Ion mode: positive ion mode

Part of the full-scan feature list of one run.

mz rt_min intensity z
663.477 16.79 3.4e1 -
565.551 16.79 3.2e1 -
611.628 16.79 3.1e1 -
585.503 16.79 2.5e1 -
102.089 16.79 2.5e1 -
436.345 16.79 2.4e1 -
712.673 16.79 2.0e1 -
526.438 16.79 1.9e1 -
650.653 16.80 5.1e1 -
642.597 16.80 3.8e1 -
670.627 16.80 3.7e1 -
587.535 16.80 3.4e1 -
553.550 16.80 3.1e1 -
613.536 16.80 2.4e1 -
570.595 16.80 2.3e1 -
531.455 16.80 2.2e1 -
507.460 16.80 2.0e1 -
538.534 16.81 4.6e1 -
217.111 16.81 3.0e1 -
544.492 16.81 1.9e1 -
595.600 16.82 4.7e1 -
678.686 16.82 4.0e1 -
338.344 16.82 3.7e1 -
589.541 16.82 3.2e1 -
583.591 16.82 3.1e1 -
533.484 16.82 2.2e1 -
147.936 16.82 1.2e1 -
576.555 16.83 4.7e1 -
526.532 16.83 3.2e1 -
655.606 16.83 3.1e1 -
399.316 16.83 2.6e1 -
667.696 16.83 2.2e1 -
473.344 16.83 2.1e1 -
612.646 16.83 1.9e1 -
764.522 16.83 1.8e1 -
327.252 16.83 1.8e1 -
637.627 16.84 3.7e1 -
443.332 16.84 2.5e1 -
250.184 16.84 2.1e1 -
494.471 16.84 1.6e1 -
484.498 16.84 1.5e1 -
501.403 16.84 1.5e1 -
664.660 16.84 4.9e1 -
602.562 16.84 4.6e1 -
624.627 16.84 4.5e1 -
357.269 16.84 3.9e1 -
498.510 16.84 1.6e1 -
477.419 16.84 1.2e1 -
500.525 16.84 1.0e1 -
603.552 16.85 3.8e1 -
540.551 16.85 3.7e1 -
313.244 16.85 3.1e1 -
508.488 16.85 2.8e1 -
561.514 16.85 2.7e1 -
520.490 16.85 2.6e1 -
584.611 16.85 2.3e1 -
715.635 16.85 1.6e1 -
616.571 16.86 4.8e1 -
624.639 16.86 4.2e1 -
581.579 16.86 3.7e1 -
629.583 16.86 3.0e1 -
569.593 16.86 2.8e1 -
537.169 16.86 2.6e1 -
273.170 16.86 2.5e1 -
541.133 16.86 1.8e1 -
532.382 16.86 1.0e1 -
414.281 16.87 3.6e1 -
539.529 16.87 3.2e1 -
675.641 16.87 2.9e1 -
545.484 16.87 2.7e1 -
512.526 16.87 2.6e1 -
698.653 16.87 2.1e1 -
756.685 16.87 1.9e1 -
541.563 16.87 1.7e1 -
129.994 16.87 1.7e1 -
393.308 16.88 5.1e1 -
560.522 16.88 3.2e1 -
546.507 16.88 2.8e1 -
627.560 16.88 2.6e1 -
525.525 16.88 2.1e1 -
484.391 16.88 2.1e1 -
112.087 16.88 1.7e1 -
380.340 16.88 1.2e1 -
149.937 16.88 1.0e1 -
538.542 16.89 5.0e1 -
662.653 16.89 4.9e1 -
623.637 16.89 4.5e1 -
690.682 16.89 4.2e1 -
549.519 16.89 3.1e1 -
522.502 16.89 3.0e1 -
575.536 16.89 2.7e1 -
764.539 16.89 2.1e1 -
653.686 16.89 1.7e1 -
492.444 16.89 1.6e1 -
261.145 16.89 1.4e1 -
534.502 16.90 4.0e1 1
577.555 16.90 3.4e1 -
653.575 16.90 2.5e1 -
763.533 16.90 2.3e1 -
438.385 16.90 1.9e1 -
687.674 16.90 1.7e1 -
440.359 16.90 1.5e1 -
609.610 16.90 5.3e1 -
605.575 16.90 5.2e1 -
630.591 16.90 5.1e1 -
217.109 16.90 3.4e1 -
657.602 16.90 3.1e1 -
570.476 16.90 3.1e1 -
786.695 16.90 2.0e1 -
719.541 16.90 1.7e1 -
651.662 16.91 3.7e1 -
684.621 16.91 3.4e1 -
586.521 16.91 3.1e1 -
673.643 16.91 3.0e1 -
498.505 16.91 2.6e1 -
590.566 16.92 5.1e1 -
664.678 16.92 3.9e1 -
533.469 16.92 2.8e1 -
573.501 16.92 2.6e1 -
415.291 16.92 2.3e1 -
583.490 16.92 1.4e1 -
591.565 16.93 4.8e1 -
732.713 16.93 3.1e1 -
684.639 16.93 2.8e1 -
559.503 16.93 2.2e1 -
521.487 16.93 2.2e1 -
675.529 16.93 1.9e1 -
741.693 16.93 1.5e1 -
678.676 16.94 3.9e1 -
589.551 16.94 3.8e1 -
641.584 16.94 3.5e1 -
600.535 16.94 3.4e1 -
577.546 16.94 3.3e1 -
603.557 16.95 4.0e1 -
561.513 16.95 3.4e1 -
414.275 16.95 3.0e1 -
473.352 16.95 2.1e1 -
544.478 16.95 1.7e1 -
531.377 16.95 1.6e1 -
366.326 16.95 1.5e1 -
619.587 16.95 4.5e1 -
393.302 16.95 3.9e1 -
765.514 16.95 3.3e1 -
569.586 16.95 2.3e1 -
555.573 16.95 2.0e1 -
654.622 16.96 3.9e1 -
718.705 16.96 3.1e1 -
721.579 16.96 2.3e1 -
511.499 16.96 2.1e1 -
667.698 16.96 2.1e1 -
498.495 16.96 1.7e1 -
764.521 16.96 1.3e1 -
226.957 16.96 1.2e1 -
595.594 16.97 4.2e1 -
663.660 16.97 3.9e1 -
686.660 16.97 2.8e1 -
556.585 16.97 2.0e1 -
438.405 16.97 1.4e1 -
553.541 16.98 3.7e1 -
170.102 16.98 1.2e1 -
357.261 16.99 2.9e1 -
626.567 16.99 2.6e1 -
341.272 16.99 2.3e1 -
689.681 16.99 2.3e1 -
102.094 16.99 1.6e1 -
136.023 16.99 1.4e1 -
508.485 17.00 2.1e1 -
658.629 17.00 4.2e1 -
697.664 17.00 3.7e1 -
193.166 17.00 3.4e1 -
341.365 17.00 3.2e1 -
376.325 17.00 2.1e1 -
175.151 17.00 1.9e1 -
173.135 17.00 1.7e1 -
261.139 17.00 1.7e1 -
374.316 17.01 2.3e1 -
719.564 17.01 2.1e1 -
659.628 17.02 3.9e1 -
475.395 17.02 1.2e1 -
624.646 17.03 5.1e1 -
602.576 17.03 4.7e1 -
600.550 17.03 4.0e1 -
687.661 17.03 2.8e1 -
556.580 17.03 2.8e1 -
587.537 17.03 2.6e1 -
494.474 17.03 2.3e1 -
954.628 17.04 4.5e1 -
524.523 17.04 4.4e1 -
661.648 17.04 4.2e1 -
655.592 17.04 3.7e1 -
545.478 17.04 2.6e1 -
273.176 17.04 2.5e1 -
714.692 17.04 2.5e1 -
934.520 17.04 2.0e1 -
569.471 17.04 1.8e1 -
112.088 17.04 1.8e1 -
623.398 17.04 1.0e1 -
540.558 17.05 5.2e1 -
615.553 17.05 4.2e1 -
684.650 17.05 4.1e1 -
